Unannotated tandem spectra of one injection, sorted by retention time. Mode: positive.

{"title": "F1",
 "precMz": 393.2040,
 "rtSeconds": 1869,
 "mz_array": [391.248, 377.300, 375.307, 351.238, 204.092, 173.113, 172.116, 118.059, 117.056, 116.052, 105.071, 87.039],
 "intensity_array": [4, 4, 6, 3, 4, 3, 10, 5, 6, 100, 5, 8]}

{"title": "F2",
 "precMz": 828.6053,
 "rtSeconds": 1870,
 "mz_array": [828.608, 822.056, 813.570, 812.559, 812.279, 811.578, 776.368, 734.056, 565.534, 551.504, 541.225, 534.366, 493.278, 472.220, 440.139, 439.129, 438.292, 437.333, 433.015, 425.244, 423.302, 417.298, 416.191, 412.191, 408.249, 384.215, 382.280, 361.310, 336.255, 311.291, 310.283, 309.276, 269.199, 133.085, 117.096, 116.055],
 "intensity_array": [82, 8, 7, 12, 5, 23, 5, 6, 7, 8, 5, 5, 6, 5, 14, 74, 6, 14, 6, 5, 10, 5, 7, 5, 5, 5, 7, 5, 6, 6, 69, 100, 6, 5, 5, 11]}

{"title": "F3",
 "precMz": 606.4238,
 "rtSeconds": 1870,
 "mz_array": [604.406, 603.531, 603.408, 591.347, 589.341, 588.371, 587.436, 560.346, 547.332, 541.402, 523.381, 483.343, 465.341, 419.272, 408.299, 407.297, 401.241, 400.985, 396.368, 395.356, 356.066, 355.066, 353.220, 350.265, 349.260, 331.194, 307.252, 303.172, 299.060, 291.220, 265.162, 133.088, 117.090, 115.072, 111.115, 109.109],
 "intensity_array": [22, 21, 17, 18, 20, 13, 12, 15, 14, 13, 17, 17, 25, 16, 12, 19, 19, 14, 21, 25, 12, 100, 25, 13, 47, 13, 16, 13, 13, 51, 14, 45, 73, 13, 19, 12]}

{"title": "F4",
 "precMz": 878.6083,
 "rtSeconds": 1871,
 "mz_array": [875.562, 870.578, 805.004, 804.797, 800.586, 800.094, 799.726, 746.547, 745.443, 722.412, 525.339, 520.826, 485.470, 481.264, 459.269, 443.333, 437.223, 402.250, 393.213, 383.339, 379.263, 374.258, 355.765, 354.771, 327.192, 307.193, 295.687, 276.154, 270.251, 266.160, 118.088, 117.089, 109.091, 99.072, 98.098, 95.074],
 "intensity_array": [36, 34, 45, 38, 61, 55, 34, 63, 52, 38, 38, 37, 42, 41, 55, 39, 67, 41, 100, 48, 49, 34, 36, 38, 91, 54, 88, 38, 34, 34, 34, 77, 50, 34, 34, 39]}

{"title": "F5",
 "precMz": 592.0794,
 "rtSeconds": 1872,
 "mz_array": [590.553, 590.362, 589.459, 589.327, 574.396, 573.403, 572.354, 545.352, 544.345, 527.335, 525.319, 517.359, 503.291, 485.291, 448.267, 441.262, 417.278, 403.244, 402.258, 387.249, 383.356, 373.233, 371.233, 363.207, 340.336, 339.326, 309.189, 295.684, 283.174, 282.188, 277.278, 133.080, 117.062, 109.091, 101.053, 95.081],
 "intensity_array": [71, 61, 42, 50, 52, 60, 32, 60, 32, 29, 31, 38, 35, 33, 32, 45, 40, 31, 30, 56, 45, 57, 49, 29, 29, 50, 100, 28, 31, 36, 30, 98, 38, 39, 29, 32]}

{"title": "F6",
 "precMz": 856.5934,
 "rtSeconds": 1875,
 "mz_array": [856.603, 849.574, 849.094, 840.631, 789.438, 782.984, 780.036, 778.053, 777.536, 727.398, 684.402, 681.350, 559.379, 522.635, 499.866, 498.321, 481.281, 465.277, 464.289, 421.237, 405.336, 395.152, 393.211, 383.360, 353.227, 340.331, 339.328, 332.747, 326.221, 317.799, 309.185, 254.167, 133.081, 109.101, 101.063, 95.090],
 "intensity_array": [88, 41, 100, 37, 51, 43, 39, 91, 52, 40, 50, 46, 48, 41, 41, 41, 41, 43, 41, 45, 48, 38, 61, 63, 52, 56, 49, 38, 70, 41, 36, 45, 82, 41, 38, 39]}

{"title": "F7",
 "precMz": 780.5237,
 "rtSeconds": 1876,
 "mz_array": [780.516, 772.471, 771.998, 771.504, 767.559, 747.508, 688.503, 603.382, 592.525, 573.442, 499.346, 485.289, 483.349, 481.298, 421.235, 408.749, 378.199, 377.217, 375.186, 358.323, 357.316, 333.183, 322.736, 319.187, 314.726, 309.282, 305.243, 298.167, 273.200, 262.189, 257.175, 99.040],
 "intensity_array": [100, 8, 12, 12, 15, 6, 6, 6, 6, 16, 7, 8, 6, 6, 15, 7, 8, 10, 7, 6, 9, 15, 6, 6, 8, 68, 10, 8, 6, 6, 6, 6]}

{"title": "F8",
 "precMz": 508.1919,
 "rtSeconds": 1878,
 "mz_array": [506.471, 506.314, 505.445, 505.341, 493.402, 491.429, 489.293, 439.828, 424.303, 409.313, 377.310, 377.214, 367.316, 344.153, 343.132, 342.207, 341.320, 341.201, 340.169, 330.288, 303.087, 298.257, 297.151, 294.211, 291.158, 282.232, 279.169, 275.125, 271.273, 261.043, 174.127, 139.039, 134.093, 130.161, 117.056, 110.094],
 "intensity_array": [100, 24, 17, 17, 12, 36, 12, 12, 15, 14, 19, 26, 15, 18, 44, 21, 16, 75, 27, 13, 15, 11, 19, 12, 13, 16, 15, 21, 13, 27, 12, 12, 13, 30, 12, 16]}

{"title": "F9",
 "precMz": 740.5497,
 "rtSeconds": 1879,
 "mz_array": [740.548, 738.511, 724.532, 723.531, 564.249, 353.298, 310.280, 309.279],
 "intensity_array": [66, 3, 11, 18, 5, 3, 20, 100]}

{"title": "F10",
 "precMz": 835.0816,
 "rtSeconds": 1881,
 "mz_array": [835.078, 829.536, 829.067, 828.585, 827.562, 827.062, 826.566, 761.470, 760.516, 756.037, 755.519, 613.326, 588.204, 503.337, 481.266, 443.289, 442.956, 423.298, 394.277, 393.192, 384.342, 376.788, 357.744, 341.336, 340.328, 339.337, 326.203, 309.201, 305.148, 276.740, 254.145, 252.163, 133.093, 117.088, 115.067, 109.101],
 "intensity_array": [100, 9, 8, 9, 25, 12, 26, 9, 11, 10, 11, 9, 9, 8, 9, 11, 8, 9, 8, 15, 11, 8, 8, 7, 8, 16, 10, 8, 7, 8, 11, 8, 15, 9, 9, 8]}

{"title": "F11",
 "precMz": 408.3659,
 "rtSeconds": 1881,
 "mz_array": [406.329, 393.353, 392.268, 391.341, 390.309, 379.162, 371.287, 369.268, 367.238, 365.283, 363.260, 361.342, 359.317, 353.134, 352.131, 333.264, 330.651, 308.158, 307.015, 303.284, 303.166, 302.275, 301.272, 293.186, 283.249, 269.064, 267.140, 264.183, 191.122, 147.106, 133.086, 119.084, 117.088, 111.118, 109.100, 105.072],
 "intensity_array": [18, 4, 6, 35, 5, 5, 4, 9, 9, 14, 11, 6, 19, 17, 4, 5, 5, 7, 6, 8, 6, 10, 100, 5, 6, 5, 8, 5, 10, 7, 11, 6, 17, 15, 9, 6]}

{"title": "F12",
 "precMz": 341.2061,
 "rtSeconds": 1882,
 "mz_array": [339.253, 338.254, 334.144, 326.382, 326.239, 325.222, 324.295, 323.243, 322.290, 311.253, 310.210, 309.206, 308.200, 307.208, 305.247, 301.164, 297.219, 296.220, 293.236, 278.184, 274.238, 263.228, 259.048, 258.320, 256.193, 251.967, 241.146, 240.108, 169.081, 132.074, 131.074, 130.064, 109.058, 107.047, 105.066, 91.056],
 "intensity_array": [100, 4, 4, 4, 8, 8, 6, 7, 8, 5, 9, 10, 4, 4, 14, 4, 4, 6, 3, 4, 5, 4, 4, 4, 3, 4, 4, 4, 4, 4, 7, 5, 5, 4, 4, 6]}

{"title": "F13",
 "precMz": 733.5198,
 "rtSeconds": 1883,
 "mz_array": [733.516, 731.485, 727.993, 726.008, 725.499, 724.998, 652.396, 612.868, 504.319, 485.297, 408.302, 397.249, 388.272, 377.206, 371.240, 366.270, 364.284, 363.786, 361.718, 358.330, 357.337, 353.218, 342.287, 341.789, 322.241, 319.764, 314.319, 313.310, 295.684, 269.278, 265.155, 254.136, 133.083, 131.066, 117.091, 97.095],
 "intensity_array": [100, 15, 5, 14, 37, 30, 5, 8, 4, 5, 4, 4, 5, 4, 5, 5, 6, 5, 4, 7, 14, 7, 5, 5, 5, 11, 5, 13, 7, 5, 5, 7, 13, 6, 9, 5]}

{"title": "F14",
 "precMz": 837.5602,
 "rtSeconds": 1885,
 "mz_array": [837.557, 827.727, 822.462, 758.998, 719.488, 699.313, 615.364, 613.358, 559.438, 540.805, 534.299, 447.278, 445.295, 428.343, 421.237, 416.066, 413.258, 403.307, 401.239, 393.219, 387.310, 386.204, 377.134, 353.206, 351.239, 344.184, 343.337, 341.389, 341.266, 338.253, 283.171, 276.154, 265.133, 144.084, 97.059, 95.084],
 "intensity_array": [100, 22, 30, 46, 23, 27, 28, 50, 22, 22, 22, 24, 34, 27, 32, 22, 28, 24, 23, 34, 25, 24, 26, 38, 24, 25, 23, 22, 39, 30, 24, 24, 22, 25, 23, 24]}

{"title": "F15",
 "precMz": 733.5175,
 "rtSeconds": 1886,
 "mz_array": [733.516, 727.974, 727.475, 726.515, 726.003, 725.503, 725.003, 613.377, 612.876, 407.817, 397.247, 388.268, 385.797, 377.215, 364.786, 364.287, 363.788, 357.334, 353.217, 342.274, 341.776, 333.188, 322.236, 320.263, 319.764, 317.703, 314.313, 313.309, 309.187, 295.690, 274.182, 265.164, 133.085, 117.087],
 "intensity_array": [100, 5, 7, 5, 19, 27, 37, 4, 4, 3, 4, 3, 5, 3, 3, 5, 8, 12, 5, 5, 12, 3, 4, 3, 4, 4, 3, 16, 4, 5, 3, 4, 19, 10]}

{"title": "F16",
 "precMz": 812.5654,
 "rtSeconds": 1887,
 "mz_array": [812.559, 807.541, 807.033, 806.531, 806.052, 805.554, 805.060, 804.559, 804.045, 733.514, 679.431, 529.341, 471.405, 427.369, 399.306, 398.800, 397.237, 388.256, 384.342, 383.353, 377.296, 376.795, 354.780, 353.220, 349.182, 339.720, 339.325, 295.690, 265.163, 177.118, 133.087, 117.088, 111.118, 109.101, 97.097, 95.083],
 "intensity_array": [100, 6, 9, 11, 5, 11, 27, 51, 10, 7, 9, 5, 5, 5, 6, 6, 6, 5, 6, 16, 11, 7, 8, 7, 8, 5, 10, 9, 6, 5, 29, 14, 12, 14, 7, 8]}

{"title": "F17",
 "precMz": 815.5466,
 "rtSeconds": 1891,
 "mz_array": [815.536, 807.522, 801.585, 799.603, 787.469, 739.484, 738.468, 735.966, 734.019, 658.490, 574.360, 551.493, 537.484, 531.368, 485.330, 466.104, 461.857, 413.303, 393.216, 383.384, 349.190, 346.191, 343.188, 335.263, 329.237, 320.191, 318.707, 316.107, 313.227, 309.184, 305.150, 298.181, 283.258, 283.142, 245.158, 117.084],
 "intensity_array": [42, 34, 16, 28, 16, 15, 21, 21, 21, 16, 22, 18, 21, 18, 16, 16, 14, 15, 23, 16, 33, 18, 17, 14, 21, 15, 15, 17, 14, 15, 15, 15, 100, 15, 14, 18]}

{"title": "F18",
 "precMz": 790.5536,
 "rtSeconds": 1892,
 "mz_array": [790.548, 785.010, 784.512, 783.528, 783.037, 782.541, 782.043, 659.380, 657.404, 656.909, 603.528, 441.272, 437.237, 427.383, 399.314, 398.800, 393.214, 384.345, 383.353, 379.777, 376.796, 354.772, 353.212, 349.188, 339.327, 317.698, 309.187, 295.687, 277.278, 265.157, 133.084, 117.088, 113.063, 109.098, 97.098, 95.081],
 "intensity_array": [100, 5, 9, 8, 23, 24, 30, 3, 4, 4, 4, 6, 4, 3, 5, 3, 4, 3, 11, 3, 9, 4, 6, 4, 12, 4, 6, 7, 4, 3, 31, 9, 4, 4, 5, 4]}

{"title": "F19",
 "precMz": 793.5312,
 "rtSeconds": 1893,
 "mz_array": [793.530, 790.448, 786.015, 785.518, 785.042, 775.539, 747.432, 714.974, 714.487, 683.389, 659.902, 639.373, 611.330, 604.535, 604.385, 558.357, 441.272, 439.748, 438.237, 437.239, 429.291, 419.273, 395.224, 393.241, 387.260, 384.333, 357.754, 357.246, 349.196, 339.312, 307.195, 254.136, 133.085, 97.096, 95.077],
 "intensity_array": [100, 7, 7, 6, 10, 9, 6, 5, 15, 5, 6, 4, 7, 8, 5, 5, 6, 5, 6, 20, 12, 5, 5, 6, 5, 5, 13, 9, 9, 6, 6, 8, 17, 8, 5]}

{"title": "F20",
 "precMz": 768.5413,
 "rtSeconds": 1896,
 "mz_array": [768.538, 766.527, 765.554, 762.999, 762.510, 761.529, 761.025, 760.533, 760.022, 635.882, 635.385, 634.896, 459.284, 420.826, 399.300, 397.250, 384.349, 383.358, 377.303, 376.795, 354.781, 353.214, 340.324, 339.327, 317.700, 309.190, 295.697, 265.167, 133.084, 125.128, 123.114, 117.091, 111.119, 109.102, 97.096, 95.081],
 "intensity_array": [100, 4, 3, 3, 4, 3, 13, 24, 28, 2, 3, 6, 2, 2, 3, 3, 2, 5, 3, 3, 4, 4, 2, 14, 4, 5, 5, 4, 24, 3, 2, 7, 4, 3, 4, 4]}

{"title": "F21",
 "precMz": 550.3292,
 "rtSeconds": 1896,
 "mz_array": [550.327, 548.607, 548.316, 547.499, 547.305, 536.352, 535.354, 534.315, 506.344, 505.337, 504.340, 417.228, 411.278, 369.225, 362.237, 359.218, 343.218, 333.209, 332.220, 331.213, 329.187, 315.186, 305.158, 299.350, 298.341, 296.327, 270.317, 175.144, 174.129, 159.103, 145.092, 134.096, 132.081, 118.064, 117.052, 106.061],
 "intensity_array": [59, 100, 38, 7, 5, 26, 41, 8, 9, 12, 13, 4, 12, 5, 4, 5, 6, 6, 6, 24, 5, 6, 7, 6, 27, 6, 9, 5, 33, 5, 6, 16, 20, 20, 6, 9]}

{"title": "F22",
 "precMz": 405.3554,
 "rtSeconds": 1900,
 "mz_array": [403.296, 390.259, 388.361, 388.137, 387.249, 377.284, 373.209, 366.169, 361.235, 361.101, 360.082, 349.197, 336.217, 335.219, 334.213, 327.259, 321.273, 320.230, 319.216, 318.213, 316.681, 303.194, 301.082, 300.139, 288.175, 287.123, 286.220, 283.256, 273.135, 254.077, 250.152, 244.028, 216.751, 113.029, 106.063, 101.056],
 "intensity_array": [21, 12, 11, 13, 23, 14, 13, 11, 12, 25, 40, 13, 24, 39, 100, 11, 11, 13, 28, 75, 11, 11, 11, 11, 11, 12, 14, 12, 14, 18, 13, 10, 11, 10, 11, 51]}

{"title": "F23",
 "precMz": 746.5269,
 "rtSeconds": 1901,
 "mz_array": [746.525, 744.536, 740.988, 740.482, 739.515, 739.009, 738.514, 738.009, 613.379, 612.878, 559.447, 442.829, 420.815, 398.810, 397.238, 384.354, 383.353, 377.293, 376.791, 371.228, 355.283, 354.788, 353.217, 339.715, 339.325, 317.697, 309.196, 295.692, 265.167, 177.116, 133.086, 117.089, 113.059, 111.116, 109.100, 97.099],
 "intensity_array": [100, 3, 4, 7, 6, 14, 24, 32, 5, 8, 2, 3, 3, 4, 2, 3, 8, 3, 5, 2, 4, 5, 3, 3, 11, 3, 4, 5, 3, 4, 23, 7, 3, 4, 6, 4]}

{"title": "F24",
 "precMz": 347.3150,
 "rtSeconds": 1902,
 "mz_array": [345.248, 338.886, 332.221, 331.223, 330.294, 330.191, 329.279, 328.335, 327.254, 318.178, 317.297, 316.169, 315.274, 314.239, 313.241, 302.206, 300.183, 292.168, 290.195, 271.125, 265.228, 263.135, 261.139, 215.157, 173.115, 145.081, 134.102, 132.080, 120.084, 118.061, 107.087, 106.058, 105.060, 97.089, 92.053, 87.041],
 "intensity_array": [100, 37, 44, 39, 37, 30, 44, 28, 27, 26, 81, 37, 29, 25, 27, 26, 25, 50, 27, 25, 32, 27, 32, 34, 27, 25, 35, 40, 42, 28, 29, 31, 30, 25, 44, 28]}

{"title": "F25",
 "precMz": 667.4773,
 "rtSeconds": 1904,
 "mz_array": [667.478, 665.632, 661.439, 659.955, 659.465, 658.961, 547.337, 546.843, 538.320, 441.272, 397.239, 363.789, 358.339, 357.331, 353.214, 342.277, 341.777, 320.263, 319.765, 317.697, 314.315, 313.308, 311.284, 309.190, 295.691, 289.231, 283.263, 283.177, 265.165, 133.085, 131.069, 117.090],
 "intensity_array": [73, 13, 11, 20, 38, 61, 15, 21, 13, 13, 23, 26, 11, 67, 30, 17, 26, 11, 14, 11, 10, 65, 27, 21, 11, 11, 20, 11, 23, 100, 12, 31]}

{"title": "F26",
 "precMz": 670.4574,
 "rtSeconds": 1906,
 "mz_array": [670.460, 668.615, 668.484, 667.983, 667.482, 661.942, 661.433, 659.969, 659.464, 658.956, 547.336, 527.375, 421.248, 397.247, 377.214, 363.791, 358.343, 357.334, 353.221, 344.251, 342.272, 327.211, 314.311, 313.309, 312.297, 311.292, 309.191, 300.223, 283.258, 276.161, 265.161, 254.137, 133.086, 117.090],
 "intensity_array": [56, 86, 31, 62, 23, 16, 19, 24, 39, 11, 13, 11, 11, 12, 15, 15, 16, 40, 18, 18, 18, 11, 20, 50, 12, 38, 25, 11, 37, 16, 15, 11, 100, 33]}

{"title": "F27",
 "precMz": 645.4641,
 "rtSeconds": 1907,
 "mz_array": [645.459, 637.965, 637.455, 636.954, 635.381, 591.359, 525.328, 524.825, 516.314, 441.279, 397.242, 363.784, 358.337, 357.336, 353.216, 342.277, 341.777, 327.193, 322.240, 319.763, 314.312, 313.308, 311.230, 309.189, 295.691, 265.162, 254.141, 133.085, 117.089],
 "intensity_array": [47, 21, 31, 48, 14, 13, 15, 26, 20, 14, 25, 15, 19, 81, 33, 13, 27, 16, 13, 13, 20, 91, 13, 37, 21, 46, 14, 100, 38]}

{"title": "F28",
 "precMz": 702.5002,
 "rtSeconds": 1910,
 "mz_array": [702.498, 700.554, 696.964, 696.456, 695.488, 694.982, 694.484, 693.987, 569.842, 569.338, 568.849, 560.333, 441.275, 398.806, 397.241, 393.206, 383.351, 377.293, 376.795, 355.279, 354.779, 353.226, 340.328, 339.324, 327.197, 309.194, 295.694, 295.296, 265.164, 254.135, 133.085, 117.091, 111.117, 109.100, 97.098, 95.083],
 "intensity_array": [100, 8, 7, 16, 8, 32, 45, 50, 6, 11, 17, 7, 6, 8, 11, 6, 17, 8, 16, 8, 9, 8, 6, 25, 8, 7, 12, 7, 12, 6, 48, 13, 15, 12, 9, 9]}

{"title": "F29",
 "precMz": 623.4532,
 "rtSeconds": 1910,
 "mz_array": [621.375, 620.349, 615.442, 614.940, 608.377, 591.355, 503.313, 502.809, 494.292, 485.305, 441.266, 397.242, 371.239, 364.288, 363.788, 358.337, 357.336, 353.218, 341.769, 327.203, 313.309, 311.242, 309.188, 283.175, 269.274, 265.164, 133.085, 117.089, 89.055],
 "intensity_array": [34, 16, 28, 39, 15, 22, 25, 26, 22, 16, 24, 24, 30, 15, 16, 20, 81, 36, 23, 16, 92, 19, 47, 25, 22, 29, 100, 33, 15]}

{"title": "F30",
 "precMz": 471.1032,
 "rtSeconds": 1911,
 "mz_array": [471.104, 469.355, 468.450, 458.282, 455.248, 444.281, 443.268, 441.274, 440.339, 427.277, 426.269, 425.282, 416.292, 412.262, 411.241, 397.232, 396.220, 395.208, 383.260, 380.212, 309.044, 290.185, 289.031, 288.034, 287.014, 286.035, 276.226, 270.024, 268.132, 268.013, 151.153, 138.088, 130.152, 116.051, 107.072, 105.077],
 "intensity_array": [100, 6, 5, 2, 1, 3, 17, 3, 1, 3, 3, 1, 1, 3, 25, 1, 6, 8, 1, 1, 2, 1, 2, 4, 1, 8, 2, 2, 1, 2, 1, 2, 1, 5, 1, 2]}

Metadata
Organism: Bacteria (unidentified marine isolate)
MS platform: micrOTOF-Q II
Preparation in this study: Cultures in A1 liquid medium extracted with ethyl acetate; reverse phase C18 LC-MS on micrOTOF-Q II, electrospray positive mode.
Sample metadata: medium: A1 liquid medium; material: bacterial culture extract; insecticidal activity class: C; extract: ethyl acetate; method: C18 reverse phase, ESI positive, micrOTOF-Q II
Data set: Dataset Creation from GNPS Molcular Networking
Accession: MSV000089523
